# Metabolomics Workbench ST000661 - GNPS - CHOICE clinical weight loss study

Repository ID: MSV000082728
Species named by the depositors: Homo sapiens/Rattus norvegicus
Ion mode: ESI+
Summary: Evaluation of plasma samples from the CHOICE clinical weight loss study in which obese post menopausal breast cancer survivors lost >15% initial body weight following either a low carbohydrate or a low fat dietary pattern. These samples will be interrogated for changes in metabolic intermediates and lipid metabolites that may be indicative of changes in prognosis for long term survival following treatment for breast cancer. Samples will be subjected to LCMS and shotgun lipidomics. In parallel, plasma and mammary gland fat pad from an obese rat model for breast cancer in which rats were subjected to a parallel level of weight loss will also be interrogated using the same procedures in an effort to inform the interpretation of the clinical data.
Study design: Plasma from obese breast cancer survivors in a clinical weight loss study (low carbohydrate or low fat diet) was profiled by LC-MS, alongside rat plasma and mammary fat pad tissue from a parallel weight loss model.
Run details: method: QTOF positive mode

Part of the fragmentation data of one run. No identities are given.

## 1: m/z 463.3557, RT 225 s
95.0894:2,
195.0385:11,
197.1044:2,
225.0840:1,
269.2079:4,
281.0606:4,
445.3532:3,
445.3743:28,
463.3606:100

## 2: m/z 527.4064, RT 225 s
73.0428:4,
133.0845:16,
527.4109:100

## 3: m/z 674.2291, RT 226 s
339.8878:3,
441.9890:35,
614.1816:100,
616.1794:68,
616.2167:2,
618.0004:12,
618.0240:6,
632.1611:8,
636.0140:15,
636.0378:3,
674.2275:39

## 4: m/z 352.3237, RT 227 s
146.8782:13,
148.8861:3,
195.0343:18,
232.9849:28,
269.1650:9,
293.0041:35,
306.3206:53,
310.9781:14,
334.3060:14,
352.3248:100

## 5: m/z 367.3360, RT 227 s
59.0615:17,
95.0845:4,
135.1148:8,
137.1367:5,
185.1312:18,
309.0490:12,
349.3039:8,
367.3394:100

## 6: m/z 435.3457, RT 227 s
116.9698:16,
167.0721:4,
167.1086:4,
184.0751:6,
195.0367:27,
237.1542:7,
251.1613:5,
314.9860:3,
351.2443:6,
352.1927:3,
352.2218:8,
375.0035:31,
375.2774:98,
389.3438:3,
417.3439:12,
435.3489:100

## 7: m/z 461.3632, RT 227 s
85.1070:6,
125.0651:3,
125.1330:3,
137.0571:5,
153.0541:19,
165.0888:7,
191.1435:4,
195.0390:16,
205.1233:6,
219.1377:4,
293.2822:2,
317.2093:9,
321.2410:10,
349.2841:7,
401.3524:19,
415.3533:11,
419.3396:8,
419.3623:100,
443.3544:32,
443.3825:28

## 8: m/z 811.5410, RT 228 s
558.1645:4,
616.1786:16,
617.1808:100,
811.5298:18

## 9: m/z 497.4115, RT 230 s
59.0654:22,
59.0710:6,
71.0968:5,
124.0859:5,
153.0556:9,
154.0552:5,
179.1178:9,
337.3519:8,
420.3509:22,
422.3673:4,
423.3747:29,
451.3626:32,
454.3421:20,
462.3676:100,
469.3732:32,
479.3543:9,
479.3798:37,
497.4179:45

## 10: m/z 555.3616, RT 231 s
59.0636:38,
59.0734:6,
59.0838:5,
60.0662:12,
60.0751:10,
60.0854:9,
81.0740:2,
120.0812:2,
165.0936:20,
166.0967:8,
195.0344:6,
283.1131:68,
351.2141:12,
363.3198:8,
372.0972:28,
407.3443:4,
421.3634:8,
467.3821:9,
495.3790:9,
555.3613:100

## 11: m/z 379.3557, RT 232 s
57.0719:1,
57.0858:3,
71.0950:4,
81.0720:3,
99.0457:6,
101.0591:8,
109.1012:3,
111.0788:3,
113.1344:1,
137.0930:1,
143.1500:8,
149.0244:43,
154.9336:4,
167.1406:1,
169.1215:3,
214.9514:10,
233.2345:1,
236.1389:1,
249.0823:3,
256.9838:4,
319.2008:7,
361.3481:18,
379.3561:100

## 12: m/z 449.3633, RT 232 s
59.0637:18,
59.0676:82,
116.9670:67,
195.0362:100,
255.0045:15,
388.9561:38,
403.3615:38,
431.3702:59,
431.4303:40,
433.0946:20

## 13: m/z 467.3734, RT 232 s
155.0706:11,
195.0307:39,
263.2778:28,
295.3455:15,
323.3326:23,
361.3162:12,
361.3513:24,
373.1853:8,
379.3597:100,
405.3655:9,
405.3896:17,
421.3544:13,
421.3680:26,
421.3965:40,
449.3586:41,
449.3741:82

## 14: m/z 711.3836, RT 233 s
195.0394:2,
213.0303:2,
517.3467:100,
615.1569:7,
651.1462:26,
680.2428:11,
711.3758:29

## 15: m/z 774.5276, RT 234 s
184.0722:6,
265.2648:1,
277.2200:1,
313.2662:1,
339.2913:1,
351.2537:1,
462.4005:1,
493.3879:3,
533.4083:1,
533.4350:2,
597.4887:4,
615.4997:18,
616.3861:1,
633.5025:8,
634.4274:1,
654.1357:1,
656.4230:4,
656.4749:1,
714.1514:4,
716.4603:1,
738.4997:3,
738.5202:1,
739.5182:1,
756.5161:13,
756.5421:4,
756.5674:5,
772.0723:1,
774.5341:100

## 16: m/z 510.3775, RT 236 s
116.9635:3,
153.0542:21,
153.0689:3,
184.0744:4,
195.0992:2,
317.2888:4,
405.3330:13,
417.3366:16,
417.3478:9,
431.3534:3,
433.3351:100,
447.3785:7,
450.0007:15,
459.3456:14,
475.3575:7,
493.3550:5,
510.3799:65

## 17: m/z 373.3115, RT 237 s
59.0653:2,
81.0714:14,
116.9679:11,
119.0877:3,
123.1182:12,
137.1317:6,
163.1515:25,
177.1651:21,
192.8958:4,
195.0372:4,
269.0168:17,
357.0618:5,
373.3112:100

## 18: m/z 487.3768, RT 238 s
146.8761:13,
165.0897:3,
195.0389:8,
232.9804:13,
293.2942:1,
302.1842:6,
366.9544:2,
427.0018:14,
427.0243:25,
445.0217:4,
469.3684:9,
487.3743:100

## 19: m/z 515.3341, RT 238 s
116.9683:11,
471.3414:100,
479.2860:45

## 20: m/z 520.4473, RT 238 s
59.0623:9,
116.9687:3,
133.0845:6,
135.9811:2,
165.0902:3,
195.0362:37,
196.0376:10,
403.3666:3,
427.3637:14,
445.3690:20,
462.3932:34,
502.3826:17,
520.4496:100

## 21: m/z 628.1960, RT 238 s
223.0600:20,
223.0900:5,
266.9967:9,
281.0538:20,
297.0847:19,
299.0780:3,
341.0195:11,
355.0699:65,
355.1027:5,
371.1017:100,
429.0869:14,
445.1215:15,
593.1585:11,
628.1941:60

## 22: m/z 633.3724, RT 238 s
116.9686:9,
134.9810:2,
195.0360:100,
498.1490:8,
555.1467:2,
571.1758:9,
573.1706:3,
615.1663:2,
616.1735:8,
618.1439:2,
633.3699:25

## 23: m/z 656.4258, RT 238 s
116.9686:10,
151.0697:5,
165.0919:19,
195.0347:83,
195.2018:2,
196.0393:3,
217.0208:6,
218.0177:2,
265.1515:15,
403.3522:8,
403.3685:11,
417.3364:7,
417.3680:7,
427.3575:10,
427.3729:3,
444.3859:21,
445.3671:53,
461.3217:18,
461.3631:6,
462.3262:51,
462.3963:80,
515.4069:6,
521.1326:3,
609.3759:3,
638.4245:12,
639.3159:8,
656.4266:100

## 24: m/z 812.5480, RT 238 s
184.0737:11,
559.1796:2,
616.2012:2,
617.1831:11,
618.0159:2,
618.1838:50,
625.5626:2,
627.5306:6,
653.4664:3,
654.1600:1,
671.4695:2,
794.5197:2,
794.5596:1,
812.5440:100

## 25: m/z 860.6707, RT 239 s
184.0726:31,
277.2131:2,
655.5262:2,
657.5305:4,
675.5095:7,
677.4760:4,
677.5054:4,
800.4498:6,
801.4799:2,
842.5767:9,
842.5980:8,
842.6255:16,
860.6675:100

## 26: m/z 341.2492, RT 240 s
81.0714:5,
95.0863:8,
123.1190:18,
165.0925:21,
205.1191:100,
229.0396:24,
257.2449:17,
299.2344:19,
299.2544:90,
324.3262:19,
341.2520:60

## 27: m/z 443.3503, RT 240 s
97.1006:7,
109.1085:6,
121.1028:7,
135.1173:7,
147.1185:2,
163.1525:2,
163.1687:2,
165.0952:2,
177.1607:4,
187.1501:6,
324.2538:8,
425.3762:17,
425.3958:12,
443.3469:100

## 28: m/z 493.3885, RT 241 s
69.0745:5,
71.0891:19,
123.0822:7,
155.0644:11,
155.0741:4,
195.0336:21,
405.3732:80,
415.3224:22,
415.3636:19,
433.0312:13,
433.3662:48,
475.3340:20,
493.3915:100

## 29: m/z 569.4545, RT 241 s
59.0615:81,
59.0683:84,
195.0414:100,
375.2549:40,
445.3955:65,
509.2085:23,
509.2642:92,
551.2825:96

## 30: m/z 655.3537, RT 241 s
217.0207:34,
417.3324:25,
461.3220:100,
461.3483:6,
582.2355:17,
595.0884:11,
614.1912:18,
614.2017:7,
638.3179:36

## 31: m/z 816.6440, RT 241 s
184.0735:42,
184.0942:3,
185.0777:7,
186.0835:3,
519.3956:3,
631.5593:4,
657.5103:8,
675.5113:4,
675.5398:7,
676.4631:3,
780.5654:3,
781.4954:2,
798.5229:15,
798.5627:12,
798.5959:5,
799.5734:3,
799.6131:15,
813.9987:3,
814.0543:8,
816.6420:100

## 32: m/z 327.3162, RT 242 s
55.0567:19,
59.0637:19,
77.0437:44,
81.0726:34,
84.0797:12,
85.1111:35,
133.0982:29,
140.0736:45,
154.1268:31,
156.0989:47,
196.1781:53,
251.0450:100,
257.2663:20,
310.1764:44

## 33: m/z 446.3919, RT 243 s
69.0721:17,
83.0907:12,
123.1143:10,
165.0895:17,
165.1005:11,
166.0953:46,
167.0694:11,
176.1154:12,
189.0925:4,
202.1279:19,
204.1108:8,
233.1589:4,
312.2206:5,
342.0197:16,
404.3576:100,
428.3480:24,
428.3627:78,
429.3775:55,
430.0933:18

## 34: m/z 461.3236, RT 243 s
57.0874:4,
137.1325:7,
153.0514:21,
163.1119:5,
183.1017:8,
195.0393:8,
204.1128:5,
254.9491:6,
373.3131:11,
401.2738:6,
415.3490:4,
417.3418:35,
419.3582:100,
442.9872:4,
443.3480:16,
459.4775:16,
461.3201:85

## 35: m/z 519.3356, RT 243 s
116.9689:25,
177.0526:4,
195.0352:100,
399.0268:39,
459.3430:18,
501.3522:96

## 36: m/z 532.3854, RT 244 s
71.0896:9,
104.1217:45,
129.0600:38,
171.0659:43,
259.1613:53,
307.2926:19,
325.3073:40,
514.3444:100,
515.3814:100

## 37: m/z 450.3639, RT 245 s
59.0653:68,
60.0857:14,
98.0614:15,
113.0587:19,
116.9669:16,
125.0589:7,
127.0879:11,
149.0222:4,
154.0859:12,
166.0844:15,
167.0686:13,
167.0841:11,
184.0942:23,
195.0376:30,
256.0027:10,
340.2887:11,
340.3056:16,
415.2200:18,
432.0222:12,
433.2457:25,
433.3279:59,
433.3470:18,
450.3593:100

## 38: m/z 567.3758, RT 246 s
137.0678:2,
147.1187:3,
148.1178:3,
161.1292:4,
195.0365:8,
196.0371:7,
197.0431:4,
230.1844:4,
329.0149:3,
331.0112:7,
369.3588:11,
370.3559:70,
371.0611:16,
372.0579:27,
373.0605:39,
441.3399:3,
480.3704:5,
507.3521:6,
507.3689:2,
507.3975:3,
509.3058:23,
509.3238:9,
549.3743:11,
567.3796:100

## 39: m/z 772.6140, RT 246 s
184.0729:18,
293.2130:14,
409.2631:4,
491.3689:3,
491.3890:3,
505.3691:2,
531.3992:4,
531.4108:4,
595.4777:3,
613.4796:23,
629.4922:2,
631.4955:100,
654.4124:13,
712.3595:2,
712.3954:2,
736.4881:3,
737.5494:5,
754.5054:36,
755.5959:3,
772.6050:47

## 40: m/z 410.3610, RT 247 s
55.0589:4,
57.0735:3,
67.0566:2,
69.0741:10,
71.0581:14,
71.0869:5,
81.0758:3,
82.0708:3,
113.1366:3,
115.0804:8,
146.1134:4,
149.0229:100,
151.0735:3,
167.0328:13,
195.0325:8,
251.1760:2,
261.1489:30,
266.2536:7,
279.1563:16,
281.1033:3,
283.1860:8,
334.3442:8,
362.3446:6,
364.3235:11,
380.3424:3,
393.2259:27

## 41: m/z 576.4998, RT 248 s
81.0738:5,
135.1206:5,
145.1035:4,
163.1075:4,
261.2310:3,
279.2341:48,
305.2513:5,
523.4366:6,
535.3609:2,
541.4833:9,
559.4708:86,
571.4295:3,
576.5038:100

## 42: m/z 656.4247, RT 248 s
116.9688:14,
165.0919:11,
166.0861:5,
195.0361:100,
196.0345:5,
341.3108:3,
399.3724:3,
427.3631:4,
444.3846:28,
445.3694:15,
462.3906:60,
639.3202:8,
656.4250:52

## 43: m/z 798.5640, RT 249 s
184.0728:69,
339.2910:6,
407.2414:6,
639.5010:47,
657.5062:16,
660.4255:3,
680.4239:6,
698.4361:3,
762.5058:14,
762.5414:3,
780.5369:100

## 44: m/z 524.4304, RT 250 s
85.1059:3,
104.1055:3,
127.1481:2,
151.0724:3,
184.0747:34,
307.2333:3,
343.0183:4,
391.3253:6,
419.3539:14,
461.3633:9,
464.2917:2,
464.3250:29,
464.3659:4,
479.3372:3,
479.3753:58,
483.3429:100,
483.3822:6,
506.3661:12

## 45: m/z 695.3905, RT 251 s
148.0121:3,
201.0430:2,
217.0178:5,
407.2474:3,
415.3174:3,
479.3619:3,
501.3560:100,
580.5482:30,
651.2088:4,
695.3878:48

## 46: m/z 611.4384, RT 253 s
59.0622:15,
165.0935:41,
183.0770:37,
183.1042:6,
183.1164:13,
195.0399:15,
221.0798:9,
266.9974:6,
281.0594:5,
282.9888:8,
355.0615:6,
355.0761:15,
356.0760:30,
417.2154:27,
429.3768:23,
462.2210:14,
510.2432:18,
529.2982:24,
533.3175:7,
551.2450:11,
551.2680:6,
551.2965:33,
570.3274:11,
576.3988:15,
593.3621:19,
593.4460:8,
593.4684:4,
611.4300:100

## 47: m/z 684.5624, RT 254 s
59.0670:2,
133.0861:2,
184.0738:3,
195.0382:5,
217.0171:2,
221.0840:2,
293.1747:2,
341.0239:1,
392.2885:4,
401.0003:4,
415.2527:3,
429.0860:9,
489.4018:1,
490.3650:12,
493.3828:11,
569.4014:2,
602.4107:3,
616.1736:7,
624.2350:2,
643.2507:5,
666.4496:10,
667.2966:7,
667.4843:2,
667.5192:12,
667.5430:17,
682.3958:5,
684.5597:100

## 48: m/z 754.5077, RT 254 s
79.0566:1,
119.0847:1,
184.0740:1,
195.0422:2,
215.1416:1,
253.1437:1,
275.2415:1,
279.2661:1,
313.2796:1,
360.2570:1,
364.2648:1,
373.2387:5,
375.2437:2,
391.2597:1,
391.2765:1,
441.9901:9,
514.2574:10,
574.3551:3,
595.4804:1,
598.3932:7,
613.4844:19,
613.5172:1,
616.3979:5,
694.2161:2,
694.3740:8,
736.4879:15,
752.1160:1,
754.5023:100

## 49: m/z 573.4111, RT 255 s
59.0644:18,
116.9702:14,
195.0356:67,
217.0098:8,
217.0185:3,
379.2672:3,
513.1549:16,
513.2230:4,
513.2365:12,
555.4067:8,
573.4084:100

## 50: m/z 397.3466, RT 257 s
81.0688:2,
109.1040:10,
121.1004:2,
130.0879:10,
147.1134:2,
149.0229:21,
149.1297:2,
149.1384:5,
150.0260:2,
175.1602:3,
187.1452:10,
229.2020:9,
239.2335:3,
250.0884:3,
255.2128:15,
277.0243:32,
314.9890:14,
337.3039:21,
379.3335:24,
380.3177:4,
397.3458:100

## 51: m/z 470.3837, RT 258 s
95.0858:4,
99.0837:5,
173.1152:10,
173.1293:10,
337.2713:20,
435.3459:100,
470.3802:17
